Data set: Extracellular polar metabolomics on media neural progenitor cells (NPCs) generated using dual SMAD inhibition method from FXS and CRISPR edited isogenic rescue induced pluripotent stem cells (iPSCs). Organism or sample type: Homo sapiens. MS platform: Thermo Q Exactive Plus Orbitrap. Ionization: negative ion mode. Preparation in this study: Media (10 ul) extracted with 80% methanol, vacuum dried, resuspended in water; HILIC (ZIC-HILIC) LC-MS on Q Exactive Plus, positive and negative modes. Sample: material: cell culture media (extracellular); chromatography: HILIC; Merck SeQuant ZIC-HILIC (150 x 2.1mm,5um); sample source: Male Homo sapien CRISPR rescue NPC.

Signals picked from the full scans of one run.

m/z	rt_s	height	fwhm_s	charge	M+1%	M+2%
277.033	484	7.1e4	10	-	-	-
418.192	484	6.2e4	20	-	-	-
76.779	484	5.9e4	7	-	-	-
559.056	484	5.4e4	4	-	-	-
615.237	484	1.6e5	7	1	30	-
637.221	484	8.3e4	10	1	63	-
78.965	485	5.8e5	16	-	-	-
134.035	485	4.7e5	6	-	-	-
122.035	485	4.7e5	6	-	-	-
99.044	485	3.5e5	33	-	-	-
159.067	485	3.3e5	6	-	-	-
145.004	485	3.1e5	6	-	-	-
221.012	485	2.9e5	24	-	-	-
82.040	485	2.5e5	6	-	-	-
166.017	485	2.1e5	27	-	-	-
132.037	485	2.1e5	27	-	-	-
110.035	485	1.7e5	6	-	-	-
137.940	485	1.6e5	16	-	-	-
199.072	485	1.2e5	6	-	-	-
97.181	485	1.2e5	14	-	-	-
103.998	485	9.0e4	7	-	-	-
265.020	485	8.4e4	17	-	-	-
335.095	485	7.9e4	7	-	-	-
264.109	485	5.4e4	3	-	-	-
475.166	485	5.2e5	11	1	17	-
385.115	485	1.5e5	11	-	-	-
643.219	485	1.2e5	7	-	-	-
529.135	485	1.0e5	10	1	31	-
339.032	485	5.6e4	10	-	-	-
403.103	487	6.8e5	11	-	-	-
151.050	487	4.3e5	17	-	-	-
96.983	487	3.8e5	26	-	-	-
144.029	487	3.5e5	21	-	-	-
308.099	487	3.2e5	17	-	-	-
139.006	487	2.4e5	11	-	-	-
248.080	487	1.9e5	14	-	-	-
167.082	487	1.6e5	10	-	-	-
95.009	487	1.5e5	17	-	-	-
456.984	487	1.2e5	17	1	18	-
171.077	487	1.1e5	6	-	-	-
94.992	487	1.1e5	10	-	-	-
346.056	487	1.1e5	14	-	-	-
334.115	487	8.8e4	3	-	-	-
247.130	487	6.7e4	6	-	-	-
310.122	487	6.3e4	8	-	-	-
494.168	487	3.2e5	10	-	-	-
637.197	487	6.8e4	10	-	-	-
554.158	487	6.6e4	11	-	-	-
649.212	487	5.4e4	14	-	-	-
383.100	488	2.5e5	9	1	12	-
432.129	488	2.5e5	8	1	23	-
137.023	488	1.7e5	40	-	-	-
151.039	488	1.4e5	38	-	-	-
555.155	488	1.4e5	12	1	21	-
281.027	488	9.7e4	10	-	-	-
243.030	488	8.7e4	10	-	-	-
511.123	488	6.5e4	13	-	-	-
451.174	488	1.2e5	10	-	-	-
267.066	488	9.0e4	35	-	-	-
126.018	489	4.2e5	21	-	-	-
126.002	489	2.8e5	16	-	-	-
286.060	489	2.2e5	10	-	-	-
140.071	489	1.8e5	30	-	-	-
84.942	489	1.6e5	6	-	-	-
138.055	489	1.2e5	13	-	-	-
382.048	489	1.1e5	10	-	-	-
227.092	489	7.1e4	4	-	-	-
231.070	489	6.4e4	7	-	-	-
242.067	489	5.4e4	46	-	-	-
309.102	489	5.4e4	3	-	-	-
545.213	490	8.7e4	10	-	-	-
254.115	490	6.8e4	16	-	-	-
329.124	490	6.6e4	47	-	-	-
120.065	491	4.3e5	38	-	-	-
333.111	491	3.6e5	9	-	-	-
459.170	491	3.0e5	16	-	-	-
128.047	491	2.6e5	7	-	-	-
112.050	491	1.5e5	7	-	-	-
306.077	491	1.5e5	20	-	-	-
127.988	491	9.1e4	7	-	-	-
227.052	491	5.6e4	10	-	-	-
481.164	491	3.4e5	18	1	19	-
229.083	491	2.1e5	17	-	-	-
289.104	491	1.9e5	17	-	-	-
540.054	491	1.9e5	14	-	-	-
329.078	491	1.1e5	14	-	-	-
332.115	491	8.9e4	11	-	-	-
607.228	491	6.5e4	10	1	36	-
493.120	491	6.2e4	13	-	-	-
84.044	492	6.7e5	18	-	-	-
162.066	492	5.5e5	8	-	-	-
198.078	492	5.0e5	7	-	-	-
100.039	492	4.8e5	18	-	-	-
190.073	492	4.1e5	8	-	-	-
86.023	492	3.6e5	26	-	-	-
184.062	492	3.6e5	13	-	-	-
475.148	492	2.6e5	16	1	18	-
138.066	492	2.4e5	8	-	-	-
135.067	492	1.9e5	7	-	-	-
356.150	492	1.9e5	17	-	-	-
